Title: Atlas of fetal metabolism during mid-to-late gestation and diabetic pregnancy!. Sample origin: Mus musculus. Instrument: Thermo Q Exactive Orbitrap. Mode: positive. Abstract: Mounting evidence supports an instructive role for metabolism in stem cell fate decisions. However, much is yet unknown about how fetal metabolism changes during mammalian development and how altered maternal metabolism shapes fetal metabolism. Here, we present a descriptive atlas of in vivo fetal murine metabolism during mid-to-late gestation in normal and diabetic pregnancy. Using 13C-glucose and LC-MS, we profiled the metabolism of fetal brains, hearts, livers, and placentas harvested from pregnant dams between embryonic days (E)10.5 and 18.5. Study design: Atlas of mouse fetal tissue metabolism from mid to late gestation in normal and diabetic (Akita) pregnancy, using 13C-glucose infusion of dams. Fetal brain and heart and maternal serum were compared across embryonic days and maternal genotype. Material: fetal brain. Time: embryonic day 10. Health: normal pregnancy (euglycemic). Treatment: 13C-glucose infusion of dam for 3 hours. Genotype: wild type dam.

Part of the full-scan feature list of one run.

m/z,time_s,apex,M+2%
174.076,410,3.9e4,-
233.112,410,3.7e4,-
246.133,410,3.7e4,-
240.107,410,3.2e4,-
232.042,410,2.9e4,-
260.171,410,2.5e4,-
329.100,410,2.4e4,-
190.049,410,2.3e4,-
156.101,410,2.3e4,-
206.102,410,2.0e4,-
365.206,410,1.9e4,-
250.050,413,2.3e5,-
406.130,413,2.0e5,-
120.099,413,1.8e5,-
362.100,413,1.4e5,-
312.115,413,1.4e5,-
212.010,413,1.3e5,-
360.148,413,1.2e5,-
212.174,413,1.1e5,-
217.067,413,1.0e5,-
358.196,413,9.8e4,-
176.091,413,9.1e4,-
236.072,413,8.8e4,-
346.105,413,7.4e4,-
401.213,413,6.0e4,-
173.092,413,5.6e4,-
189.086,413,5.1e4,-
153.138,413,5.1e4,-
216.086,413,4.9e4,-
215.102,413,3.2e4,-
186.123,413,2.9e4,-
315.157,417,2.8e5,-
146.165,417,1.1e5,-
378.079,417,5.2e4,-
338.181,417,3.6e4,-
235.117,417,2.4e4,-
223.096,417,2.1e4,-
247.139,420,2.9e5,-
280.091,420,2.6e5,-
108.011,420,2.2e5,-
